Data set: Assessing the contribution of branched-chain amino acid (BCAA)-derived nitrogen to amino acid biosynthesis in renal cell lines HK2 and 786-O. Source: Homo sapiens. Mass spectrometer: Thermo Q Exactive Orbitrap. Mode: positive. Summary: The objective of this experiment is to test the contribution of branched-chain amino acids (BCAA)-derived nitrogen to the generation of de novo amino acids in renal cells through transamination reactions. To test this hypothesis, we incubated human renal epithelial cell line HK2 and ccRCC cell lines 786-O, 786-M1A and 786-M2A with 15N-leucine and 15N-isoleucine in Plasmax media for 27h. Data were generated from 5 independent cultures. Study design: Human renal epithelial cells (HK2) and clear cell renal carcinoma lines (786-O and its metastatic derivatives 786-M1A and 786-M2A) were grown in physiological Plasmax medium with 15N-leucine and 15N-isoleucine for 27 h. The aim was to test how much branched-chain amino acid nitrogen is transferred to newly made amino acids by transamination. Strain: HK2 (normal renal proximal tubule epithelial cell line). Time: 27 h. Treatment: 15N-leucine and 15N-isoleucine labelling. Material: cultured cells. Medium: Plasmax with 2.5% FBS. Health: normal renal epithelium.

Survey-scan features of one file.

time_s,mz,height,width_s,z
736,139.097,1.3e5,21,-
736,558.799,1.2e5,31,-
736,174.112,1.0e5,29,-
736,163.097,1.0e5,17,-
737,324.058,2.8e5,11,-
737,144.047,2.5e5,25,-
737,430.860,1.9e5,31,-
738,447.066,1.0e6,10,1
738,122.071,3.7e5,26,-
738,358.875,3.2e5,38,-
738,580.781,1.2e5,41,-
738,246.133,9.6e4,91,-
738,189.997,8.5e4,35,-
740,438.841,7.5e5,28,-
740,240.924,3.1e5,44,-
740,187.998,1.6e5,46,-
740,144.963,1.4e5,21,-
740,140.081,1.2e5,24,-
740,177.957,1.2e5,51,-
740,244.117,1.1e5,84,-
740,123.964,8.9e4,43,-
741,460.822,5.0e5,33,-
741,172.096,2.7e5,126,-
741,183.974,2.4e5,48,-
741,145.979,2.3e5,39,-
741,482.804,1.5e5,38,-
741,190.957,1.4e5,19,-
741,578.773,1.1e5,25,-
741,137.058,1.1e5,41,-
741,534.854,9.0e4,26,-
741,648.795,8.9e4,23,-
742,142.948,1.1e6,63,-
742,103.955,8.4e5,38,-
742,105.953,3.8e5,38,-
742,203.006,2.5e5,48,-
742,158.081,2.1e5,101,-
742,338.900,1.9e5,41,-
742,275.933,1.7e5,33,-
742,414.882,1.1e5,34,-
742,436.877,1.0e5,39,-
743,121.966,2.1e5,34,-
743,244.032,1.1e5,41,-
745,429.032,4.6e5,30,-
745,256.927,1.6e5,24,-
745,236.994,1.2e5,51,-
745,147.977,1.1e5,38,-
745,337.114,1.0e5,21,-
745,176.091,9.3e4,105,-
746,98.984,9.8e5,41,-
746,176.961,4.8e5,49,-
746,567.060,1.6e5,13,-
746,193.133,1.5e5,101,-
746,212.064,1.2e5,26,-
746,383.216,8.6e4,86,-
747,228.122,1.3e5,91,-
747,217.987,1.2e5,34,-
747,639.121,1.2e5,13,-
747,665.036,1.1e5,10,-
747,145.001,9.7e4,16,-
747,450.017,9.2e4,38,-
748,589.042,5.5e5,10,1
748,611.023,2.0e5,10,-
748,712.076,1.5e5,8,-
748,550.818,9.2e4,44,-
750,406.005,1.9e5,10,1
750,212.061,1.8e5,16,-
750,178.047,1.1e5,9,-
751,134.044,5.7e5,13,-
751,177.050,5.0e5,10,-
751,174.991,2.4e5,137,-
751,257.148,1.7e5,121,-
751,199.032,1.0e5,9,-
752,212.127,1.7e5,10,-
752,242.157,1.4e5,122,-
752,109.101,1.2e5,125,-
752,144.999,1.2e5,23,-
752,135.041,1.2e5,14,-
753,147.983,5.3e5,40,-
753,260.196,3.3e5,14,-
753,291.129,2.0e5,11,-
753,213.159,9.1e4,39,-
755,313.174,2.1e5,130,-
755,262.143,1.7e5,118,-
755,168.122,9.4e4,70,-
756,126.054,1.0e5,33,-
756,419.314,9.2e4,74,-
757,258.662,7.6e5,18,2
757,188.957,1.6e5,20,-
757,452.842,1.4e5,57,-
758,500.815,1.3e5,40,-
760,134.117,4.6e5,18,-
760,707.648,3.7e5,23,-
760,360.882,2.0e5,72,-
760,538.081,1.6e5,9,-
760,392.286,1.4e5,100,-
760,85.051,1.2e5,103,-
760,334.123,1.1e5,8,-
760,180.101,1.0e5,120,-
760,153.090,8.5e4,81,-
761,478.833,1.4e5,54,-
761,712.220,1.2e5,18,-
761,427.093,1.1e5,13,-
761,173.091,9.8e4,105,-
762,380.856,2.2e5,65,-
762,549.840,1.8e5,15,-
762,616.317,8.9e4,11,-
763,276.195,8.6e5,359,1
763,98.984,8.4e5,23,-
763,705.793,4.3e5,23,-
763,232.190,3.6e5,118,-
763,280.164,1.6e5,116,-
763,549.285,1.4e5,29,-
763,145.000,1.2e5,13,-
763,307.082,1.1e5,35,-
763,199.179,1.0e5,132,-
763,613.316,1.0e5,21,-
763,319.112,9.9e4,8,-
763,114.055,9.5e4,103,-
763,202.107,8.8e4,95,-
763,612.316,8.8e4,15,-
765,712.930,1.9e5,15,-
765,250.987,1.7e5,75,-
765,261.036,1.1e5,10,-
766,712.645,1.9e5,8,-
766,549.397,1.9e5,14,-
766,549.951,1.9e5,13,-
767,458.859,1.4e5,68,-
767,283.018,9.0e4,6,-
767,166.049,8.6e4,97,-
768,278.099,1.1e6,10,1
768,619.194,9.1e5,34,-
768,550.174,1.7e5,13,-
768,608.813,1.3e5,8,-
768,616.441,1.3e5,30,-
768,212.060,9.5e4,13,-
770,706.222,1.0e6,30,-
770,149.057,5.5e5,14,-
770,549.730,1.7e5,14,3
770,317.287,1.0e5,93,-
771,706.365,1.1e6,29,-
771,705.936,8.7e5,21,-
771,617.695,6.7e5,23,-
771,158.044,1.2e5,8,-
771,484.274,8.7e4,10,-
772,706.080,1.0e6,28,-
772,328.074,7.4e5,10,-
772,130.049,6.1e5,19,-
772,408.160,3.8e5,10,-
772,263.086,3.7e5,13,-
772,287.086,3.4e5,9,-
772,744.080,1.8e5,9,-
772,350.154,1.8e5,9,-
772,102.055,1.5e5,13,-
772,550.285,1.4e5,21,-
772,549.619,1.3e5,16,-
772,336.139,1.3e5,11,-
772,372.543,1.0e5,9,-
772,264.083,1.0e5,9,-
772,409.156,9.2e4,5,-
772,247.226,9.0e4,108,-
773,707.506,5.9e5,25,-
773,712.788,1.8e5,13,-
773,538.163,1.8e5,28,1
773,343.052,1.7e5,10,-
773,111.055,9.8e4,120,-
775,619.443,2.4e5,19,-
775,712.433,1.9e5,9,-
775,619.693,1.0e5,29,-
776,262.906,5.7e5,113,-
776,382.864,2.3e5,49,-
776,100.039,1.2e5,93,-
777,206.151,2.8e5,16,-
777,480.841,1.1e5,64,-
779,712.716,2.0e5,48,-
779,612.181,8.8e4,37,-
781,238.037,3.4e5,9,-
781,222.169,1.7e5,140,-
781,340.079,1.5e5,9,-
781,151.111,9.4e4,97,-
785,746.095,3.5e5,10,1
785,146.081,1.0e5,98,-
786,316.283,3.5e5,108,-
786,175.143,1.4e5,14,-
786,496.419,9.2e4,41,-
789,444.030,2.0e5,10,-
789,590.087,1.1e5,9,-
789,259.091,9.3e4,5,-
789,388.252,9.2e4,19,-
790,621.191,6.8e5,44,-
790,712.502,2.1e5,28,2
790,160.075,1.4e5,24,-
790,80.049,9.8e4,121,-
790,164.091,9.2e4,111,-
790,218.109,8.9e4,54,-
790,724.782,8.7e4,9,-
791,621.690,1.0e6,35,2
791,621.441,9.3e5,36,2
791,621.815,9.0e5,42,2
791,98.984,8.9e5,15,-
791,307.082,3.9e5,9,2
